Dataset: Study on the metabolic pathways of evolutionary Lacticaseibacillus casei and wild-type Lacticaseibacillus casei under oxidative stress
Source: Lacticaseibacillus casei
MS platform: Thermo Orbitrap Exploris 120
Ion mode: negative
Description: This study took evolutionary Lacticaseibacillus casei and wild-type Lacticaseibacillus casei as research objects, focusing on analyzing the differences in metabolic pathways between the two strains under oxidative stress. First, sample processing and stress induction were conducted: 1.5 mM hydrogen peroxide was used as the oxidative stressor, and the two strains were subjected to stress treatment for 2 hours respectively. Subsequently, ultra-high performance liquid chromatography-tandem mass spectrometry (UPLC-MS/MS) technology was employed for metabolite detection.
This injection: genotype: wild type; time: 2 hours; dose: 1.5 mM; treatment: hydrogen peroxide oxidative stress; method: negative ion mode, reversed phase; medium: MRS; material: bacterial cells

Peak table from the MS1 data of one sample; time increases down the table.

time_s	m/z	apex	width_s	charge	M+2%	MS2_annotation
36	118.0510	1.8e7	1	-	-
36	131.0462	1.5e7	1	-	-
36	311.1097	8.6e6	1	-	-
36	284.9160	7.4e6	1	-	-
36	251.9891	6.7e6	1	-	-
36	119.0347	6.1e6	1	-	-
36	223.9942	5.3e6	1	-	-
36	300.8899	4.6e6	1	-	-
36	71.0138	4.2e6	1	-	-
36	391.0402	3.7e6	1	-	-
36	271.0814	3.7e6	1	-	-
36	251.0051	3.5e6	1	-	-
37	216.9285	2.8e7	1	-	-
37	336.8874	1.2e7	1	-	-
37	198.9179	8.5e6	1	-	-
37	266.0047	7.3e6	1	-	-
37	214.0486	6.1e6	2	-	-
37	352.8612	5.6e6	1	-	-
37	232.9024	5.4e6	2	-	-
37	450.8381	5.1e6	1	-	-
37	312.0938	4.8e6	1	-	-
37	302.1010	4.7e6	1	-	-
37	472.8202	3.4e6	1	-	-
37	132.0302	1.3e8	1	1	1	C4H7NO4 [M-H]-
37	314.9054	3.5e7	1	-	-
37	396.9917	1.5e7	1	1	-
37	330.8793	8.3e6	2	-	-
37	434.8642	8.3e6	1	-	-
37	326.1094	7.6e6	2	-	-
37	532.8413	5.9e6	1	-	-
37	334.0543	5.8e6	1	-	-
37	189.0517	5.7e6	1	-	-
37	467.0350	5.1e6	1	-	-
37	412.9657	4.7e6	1	-	-
37	266.0881	4.1e6	2	-	-
37	88.0403	3.9e6	2	-	-
37	219.0623	3.7e6	1	-	-
37	250.0932	3.5e6	2	-	-
37	146.0459	1.3e8	2	1	1	C5H9NO4 [M-H]-
37	412.8824	1.9e7	4	-	-
37	354.0724	1.0e7	2	-	-
37	167.9972	9.9e6	3	-	-
37	230.0071	9.0e6	2	-	-
37	294.0830	6.8e6	2	1	-
37	245.0433	6.5e6	5	-	-	C6H14O8P-
37	452.0495	5.4e6	2	-	-
37	364.0649	5.2e6	2	-	-
37	550.0264	3.6e6	2	-	-
38	89.0244	3.6e7	2	-	-
38	244.0228	3.6e7	2	1	-	C5H11NO8P-
38	348.0699	1.6e7	2	1	-
38	223.0459	6.9e6	4	-	-
38	344.1018	4.4e6	2	-	-
38	128.0353	3.6e6	2	-	-
38	277.0329	7.3e8	3	1	2
38	438.1018	3.5e7	2	1	4
38	536.0788	1.2e7	2	1	-
38	763.1915	1.1e7	3	1	10
38	262.0155	4.2e6	2	-	-
38	215.0328	4.6e8	4	1	32
38	96.9696	4.3e8	4	1	1
38	195.0510	2.8e8	3	1	1
38	308.0987	1.4e7	2	1	-
38	71.0138	9.5e6	7	-	-
38	376.1015	6.1e6	3	-	-
38	375.0099	6.1e6	3	-	-
38	378.0798	5.3e6	2	-	-
38	362.0857	4.9e6	3	-	-
38	457.0963	4.5e6	2	-	-
38	225.0616	5.6e7	5	1	2
38	78.9590	4.7e7	3	-	-
38	406.0757	1.5e7	2	1	-	C11H21NO13P-
38	119.0350	1.3e7	3	1	-
38	161.0456	1.2e7	19	1	-
38	259.0224	1.2e7	4	-	-
38	113.0244	1.1e7	10	-	-	C5H5O3-
38	101.0244	9.5e6	11	-	-
38	699.1159	8.4e6	3	1	-
38	275.0175	7.1e6	4	-	-
38	143.0350	6.8e6	5	-	-
38	507.9793	5.8e6	2	-	-
38	356.9992	5.4e6	3	-	-
38	861.1690	4.1e6	3	1	-
39	194.9465	3.2e8	3	1	2
39	176.9360	1.6e8	3	-	-
39	165.0405	1.4e8	3	1	1	C5H9O6-
39	209.0303	2.0e7	3	1	-	Mucic acid, C6H10O8 [M-H]-
39	601.1388	1.9e7	2	1	8
39	263.0173	1.5e7	3	1	-	C5H12O10P-
39	293.0280	1.4e7	3	-	-
39	333.0591	3.7e6	3	-	-
39	179.0561	1.1e8	6	1	-
39	292.9234	6.3e7	3	-	-
39	203.0674	1.4e7	2	1	-
39	390.9003	8.5e6	3	-	-
39	420.0216	4.0e6	2	-	-
39	131.0350	3.8e6	5	-	-
39	439.0863	1.1e8	3	1	4
39	353.0894	1.8e7	3	1	-
39	383.1000	1.5e7	2	1	-
39	369.0843	1.3e7	2	1	-
39	399.0950	9.6e6	2	1	-
39	635.0397	7.4e6	2	1	-
39	158.9254	4.9e6	3	-	-
39	94.9808	4.1e6	3	-	-
39	382.1038	3.6e6	2	-	-
40	537.0628	5.1e7	2	1	6
40	135.0299	2.0e7	2	1	-
40	339.0738	1.1e7	2	1	-
40	428.8564	4.9e6	4	-	-
40	226.0028	4.7e6	3	-	-
40	402.0105	4.6e6	2	-	-
40	510.8595	3.8e6	4	-	-
40	377.0855	3.5e7	3	1	30
40	278.0106	9.9e6	2	-	-	C5H13NO8PS-
40	354.0609	9.8e6	5	1	-
40	352.0933	4.7e6	3	-	-
40	304.0342	4.4e6	2	-	-
40	132.9463	1.3e7	3	-	-
40	387.1144	7.6e6	3	1	-
40	195.9922	5.6e6	3	-	-
40	134.9434	5.4e6	3	-	-
40	657.0218	4.9e6	2	-	-
40	559.0453	3.6e6	2	-	-
40	194.9374	1.3e7	3	-	-
40	330.0501	5.2e6	5	-	-
40	210.0079	4.8e6	2	-	-
40	163.0249	3.4e6	5	-	-
41	149.0092	1.2e7	2	-	-	C4H5O6-
41	197.8080	4.2e6	2	-	-
41	177.0405	3.9e6	8	-	-
41	88.9880	4.9e6	3	-	-
41	195.8109	3.9e6	2	-	-
41	105.0193	3.3e7	2	-	-	C3H5O4-
41	149.0456	1.4e7	2	1	-
41	421.0065	7.0e6	1	1	-
41	216.9190	4.8e6	2	-	-
41	202.9963	3.9e6	1	-	-
41	367.1051	3.7e6	3	-	-
41	181.0177	3.7e6	2	-	-
42	207.0147	2.0e7	3	1	-
42	323.0287	1.7e7	3	1	-
42	274.1045	1.3e7	2	1	-	C10H16N3O6-
42	420.0231	4.6e6	1	-	-
42	322.0447	1.7e7	2	1	-
42	444.0344	4.4e6	1	-	-
42	216.0990	5.1e6	2	-	-	C8H14N3O4-
42	260.0889	4.5e6	2	1	-	C9H14N3O6-
42	193.0354	3.1e7	2	1	2	C6H9O7-
42	346.0557	1.7e7	3	1	-	C10H13N5O7P-
42	75.0087	7.7e6	1	-	-
43	133.0143	3.7e7	1	1	1	Malic acid, C4H6O5 [M-H]-
43	278.1246	9.1e6	2	1	-	C11H20NO7-
43	119.0350	9.0e6	8	-	-
43	362.0507	8.3e6	2	1	-
43	185.0568	5.1e6	4	1	-	C7H9N2O4-
43	215.0674	4.8e6	2	1	-	C8H11N2O5-
43	231.0987	4.7e6	2	-	-	C9H15N2O5-
43	242.0784	4.0e6	2	1	-
43	572.2324	3.5e6	2	-	-
43	305.0182	4.7e6	2	1	-
43	111.0088	4.4e6	1	-	-
44	96.9601	9.6e7	1	-	-
44	71.0138	5.2e6	7	-	-
44	103.0036	4.5e6	1	-	-
45	277.0329	3.6e7	4	1	3
45	216.9189	1.2e7	3	-	-
45	78.9590	1.0e7	2	-	-
45	277.0235	9.3e6	4	1	-
46	194.9368	1.1e7	4	-	-
46	439.0746	5.6e6	4	1	-
46	96.9601	3.1e8	5	-	-
46	216.9094	2.3e7	4	-	-
46	78.9590	9.7e6	3	-	-
46	232.8834	5.9e6	4	-	-
47	98.9559	1.4e7	3	-	-
47	96.9696	6.5e7	2	-	-
47	194.9276	2.7e7	4	-	-
47	191.0197	6.6e8	6	1	1
47	111.0088	3.3e7	6	-	-
47	288.9872	3.0e7	4	1	4	C6H9O11S-
47	310.9690	1.5e7	5	1	6
47	173.0092	9.4e6	6	1	-	C6H5O6-
48	240.0184	8.7e6	6	-	-	C6H10NO7S-
49	515.0558	5.8e6	3	1	-
49	420.9946	5.7e6	3	1	-
49	119.0350	5.7e6	1	-	-
49	323.0286	2.1e7	3	1	4
49	113.0244	4.3e6	4	-	-	C5H5O3-
49	87.0088	6.0e6	1	-	-
49	405.0286	3.6e6	5	1	-	C18H13O9S-
50	119.0350	4.7e6	4	-	-
50	89.0244	7.2e7	1	-	-
50	101.0244	5.7e6	4	-	-
51	133.0143	5.3e6	3	-	-	Malic acid, C4H6O5 [M-H]-
51	75.0087	4.3e6	1	-	-
52	98.9559	5.1e6	2	-	-
52	187.0014	3.5e6	3	-	-
52	89.0244	3.6e8	3	1	1
52	269.0878	3.3e7	3	1	2	C9H17O9-
